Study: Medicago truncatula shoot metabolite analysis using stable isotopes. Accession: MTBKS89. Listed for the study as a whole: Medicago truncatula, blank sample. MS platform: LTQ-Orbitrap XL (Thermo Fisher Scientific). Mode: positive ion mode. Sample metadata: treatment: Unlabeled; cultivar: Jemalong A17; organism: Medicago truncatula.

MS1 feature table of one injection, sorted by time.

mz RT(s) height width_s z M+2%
479.105 1954 2.8e5 8 1 -
486.223 1954 2.7e5 8 2 -
497.115 1954 2.4e5 8 1 -
952.466 1954 2.1e5 7 2 -
105.613 1954 2.1e5 8 - -
977.456 1954 1.6e5 12 1 -
461.094 1954 1.2e5 8 - -
553.178 1954 1.1e5 8 - -
121.069 1954 1.0e5 10 - -
127.039 1954 1.0e5 12 - -
105.725 1954 9.7e4 8 - -
511.214 1959 1.1e5 18 1 -
269.045 1961 5.1e5 10 1 -
470.261 1961 3.6e5 12 1 -
590.355 1965 3.6e5 12 1 -
780.439 1965 1.5e5 14 1 -
542.297 1965 9.7e4 11 - -
482.261 1968 3.5e5 14 1 -
510.292 1968 1.2e5 21 1 -
362.218 1972 1.7e5 27 1 -
514.287 1975 1.4e5 12 - -
957.507 1975 9.6e4 14 1 -
941.512 1977 1.6e5 12 1 -
824.465 1977 1.6e5 12 1 -
556.261 1984 9.9e4 18 1 -
812.481 1987 6.3e5 11 1 12
840.512 1987 1.6e5 11 1 -
817.436 1987 1.5e5 11 1 -
471.348 1987 1.1e5 11 1 -
305.126 1989 3.4e5 11 2 -
231.050 1989 2.7e5 11 1 -
609.244 1989 2.6e5 11 1 -
303.108 1989 2.2e5 11 - -
249.061 1989 2.0e5 11 - -
355.124 1989 1.7e5 11 - -
483.245 1989 1.6e5 11 1 -
337.114 1989 1.3e5 11 - -
127.039 1989 1.2e5 11 - -
615.261 1989 9.6e4 11 1 -
316.285 1993 2.9e5 9 1 -
329.103 1995 1.5e5 13 1 -
482.261 1997 1.4e5 20 - -
392.265 1997 1.1e5 70 - -
167.013 2000 3.8e5 54 - -
492.224 2000 2.8e5 12 1 -
489.232 2007 4.8e5 11 1 -
116.174 2007 2.8e5 11 - -
249.061 2007 1.3e5 11 - -
380.255 2009 1.8e5 9 1 -
1073.555 2011 1.5e5 13 1 24
562.770 2014 5.6e5 13 2 -
116.285 2014 4.2e5 11 - -
542.257 2014 2.3e5 13 2 -
116.396 2014 1.4e5 11 - -
1064.533 2014 1.1e5 11 2 -
675.268 2016 1.2e5 13 1 -
925.517 2016 9.6e4 16 1 -
570.277 2018 9.8e4 9 - -
104.837 2022 2.8e5 11 - -
424.255 2025 1.1e5 65 1 -
588.324 2027 6.3e5 11 1 5
104.948 2027 2.8e5 13 - -
350.218 2027 2.7e5 29 1 -
616.355 2027 2.4e5 11 1 -
571.297 2027 1.8e5 9 1 -
593.279 2027 1.4e5 11 1 -
511.755 2031 5.3e5 13 2 -
491.241 2031 2.4e5 16 2 -
962.501 2031 2.0e5 9 2 -
105.060 2031 1.7e5 13 - -
1027.481 2031 1.5e5 13 1 14
512.308 2038 2.7e5 11 1 -
489.232 2038 2.3e5 11 1 -
230.248 2040 1.3e5 9 - -
615.406 2045 1.8e5 10 1 -
1013.534 2047 2.6e5 12 1 17
228.269 2050 2.4e5 12 1 -
696.397 2050 2.2e5 12 1 -
599.411 2059 2.9e5 51 1 10
1090.618 2062 2.1e5 12 1 21
734.382 2062 1.4e5 9 1 -
1067.542 2062 1.3e5 14 1 17
408.260 2066 1.9e5 112 - -
420.315 2074 1.2e5 331 - -
203.122 2074 1.0e5 12 - -
1176.618 2081 2.3e5 12 1 22
484.276 2081 1.4e5 12 1 -
318.301 2086 6.2e5 10 1 -
974.534 2091 1.3e5 12 1 -
944.560 2093 1.7e5 14 1 15
811.449 2093 1.2e5 12 1 -
167.013 2095 4.2e5 91 - -
899.502 2100 1.8e5 12 1 -
167.013 2103 4.4e5 12 - -
313.071 2103 3.4e5 12 1 -
658.330 2105 1.7e5 12 1 -
102.128 2107 5.1e5 12 1 -
686.361 2107 1.8e5 12 1 -
1051.511 2107 1.4e5 12 1 15
1074.586 2110 6.7e5 12 1 18
